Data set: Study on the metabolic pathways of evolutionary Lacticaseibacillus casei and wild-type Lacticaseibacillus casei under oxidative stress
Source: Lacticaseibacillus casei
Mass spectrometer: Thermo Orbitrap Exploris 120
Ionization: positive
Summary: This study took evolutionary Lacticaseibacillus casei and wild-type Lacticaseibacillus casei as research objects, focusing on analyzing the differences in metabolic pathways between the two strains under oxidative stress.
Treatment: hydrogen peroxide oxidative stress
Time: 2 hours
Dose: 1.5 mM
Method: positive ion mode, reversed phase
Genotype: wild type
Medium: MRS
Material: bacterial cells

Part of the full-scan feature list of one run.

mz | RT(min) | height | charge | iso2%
316.2232 | 3.25 | 2.6e6 | - | -
357.2135 | 3.25 | 1.4e7 | 1 | -
171.1129 | 3.25 | 1.1e7 | 1 | -
571.3093 | 3.25 | 8.2e6 | 1 | -
886.4156 | 3.25 | 2.9e6 | 1 | -
337.1979 | 3.25 | 2.6e6 | - | -
286.1589 | 3.25 | 2.4e6 | - | -
555.3138 | 3.25 | 2.1e6 | - | -
478.7193 | 3.25 | 2.0e6 | - | -
235.6705 | 3.25 | 1.8e6 | - | -
310.1499 | 3.26 | 4.4e6 | - | -
543.2796 | 3.26 | 4.3e6 | 2 | -
424.6927 | 3.26 | 4.1e6 | 2 | -
591.3018 | 3.26 | 3.9e6 | 2 | -
292.1392 | 3.26 | 3.8e6 | - | -
316.1869 | 3.26 | 3.2e6 | - | -
513.7885 | 3.26 | 3.0e6 | 2 | -
681.3587 | 3.26 | 2.3e6 | - | -
554.2468 | 3.26 | 1.8e6 | - | -
286.1762 | 3.26 | 1.2e7 | 1 | -
290.1892 | 3.26 | 4.2e6 | 3 | -
811.8938 | 3.26 | 3.7e6 | 2 | -
322.1762 | 3.26 | 3.5e6 | - | -
535.7675 | 3.26 | 3.2e6 | - | -
346.2337 | 3.26 | 2.8e6 | - | -
851.4078 | 3.26 | 2.3e6 | 2 | -
636.3031 | 3.26 | 2.1e6 | - | -
849.3812 | 3.26 | 1.9e6 | - | -
712.8361 | 3.26 | 1.8e6 | 2 | -
316.2121 | 3.27 | 7.8e6 | 1 | -
305.1572 | 3.27 | 5.6e6 | 1 | -
561.7995 | 3.27 | 5.5e6 | 2 | -
352.1505 | 3.27 | 3.7e6 | - | -
848.7502 | 3.27 | 3.5e6 | 3 | -
470.2249 | 3.27 | 3.1e6 | - | -
525.3046 | 3.27 | 2.0e6 | - | -
271.1774 | 3.27 | 2.0e6 | - | -
407.1927 | 3.27 | 2.0e6 | - | -
315.2040 | 3.27 | 1.9e6 | - | -
659.2891 | 3.27 | 1.8e6 | 2 | -
774.3624 | 3.27 | 7.4e6 | 1 | 21
360.2233 | 3.27 | 5.6e6 | - | -
665.3149 | 3.27 | 4.0e6 | 1 | -
295.1653 | 3.27 | 3.7e6 | - | -
294.1450 | 3.27 | 3.4e6 | - | -
808.4168 | 3.27 | 3.3e6 | 2 | -
775.7137 | 3.27 | 3.1e6 | 3 | -
814.3952 | 3.27 | 2.6e6 | 1 | -
388.2542 | 3.27 | 2.3e6 | - | -
883.7602 | 3.27 | 2.2e6 | 3 | -
333.1596 | 3.27 | 2.1e6 | - | -
373.2811 | 3.27 | 2.0e6 | - | -
575.7733 | 3.27 | 2.0e6 | - | -
592.7844 | 3.27 | 1.9e6 | 2 | -
382.1611 | 3.27 | 1.8e6 | - | -
660.2963 | 3.27 | 1.8e6 | - | -
846.8807 | 3.27 | 9.2e6 | 2 | -
330.1661 | 3.27 | 7.3e6 | 1 | -
468.7438 | 3.27 | 6.3e6 | 2 | -
114.0914 | 3.27 | 3.7e6 | - | -
322.6663 | 3.27 | 2.8e6 | - | -
197.1284 | 3.27 | 2.6e6 | - | -
321.6584 | 3.27 | 2.6e6 | - | -
943.7841 | 3.27 | 2.6e6 | - | -
884.4270 | 3.27 | 2.3e6 | - | -
618.3240 | 3.27 | 1.9e6 | - | -
672.8125 | 3.27 | 1.9e6 | - | -
261.1234 | 3.28 | 8.3e6 | 1 | -
669.0050 | 3.28 | 6.5e6 | 3 | -
598.3199 | 3.28 | 6.0e6 | 1 | -
642.3100 | 3.28 | 5.7e6 | 1 | -
721.6953 | 3.28 | 4.6e6 | 3 | -
433.7405 | 3.28 | 3.3e6 | 2 | -
782.8666 | 3.28 | 2.5e6 | 2 | -
769.7176 | 3.28 | 2.3e6 | 3 | -
712.3660 | 3.28 | 2.0e6 | 3 | -
934.4329 | 3.28 | 1.9e6 | - | -
289.6464 | 3.28 | 6.8e6 | 2 | -
842.9012 | 3.28 | 4.5e6 | 2 | -
504.2436 | 3.28 | 2.5e6 | - | -
568.3096 | 3.28 | 2.3e6 | - | -
682.3223 | 3.28 | 2.0e6 | 2 | -
417.1935 | 3.28 | 2.0e6 | - | -
622.8109 | 3.28 | 2.0e6 | - | -
824.4113 | 3.29 | 9.2e6 | 3 | -
500.2409 | 3.29 | 8.6e6 | 2 | -
300.1918 | 3.29 | 7.5e6 | 1 | -
229.1184 | 3.29 | 6.7e6 | - | -
385.7298 | 3.29 | 4.9e6 | 2 | -
387.2241 | 3.29 | 4.1e6 | - | -
623.7887 | 3.29 | 4.1e6 | 2 | -
637.3237 | 3.29 | 3.8e6 | 3 | -
835.4351 | 3.29 | 3.2e6 | 1 | -
525.2903 | 3.29 | 2.9e6 | 2 | -
338.1350 | 3.29 | 2.9e6 | - | -
399.2359 | 3.29 | 2.8e6 | - | -
417.2346 | 3.29 | 2.7e6 | - | -
353.1642 | 3.29 | 2.4e6 | - | -
756.8761 | 3.29 | 2.4e6 | 2 | -
211.1078 | 3.29 | 1.9e6 | - | -
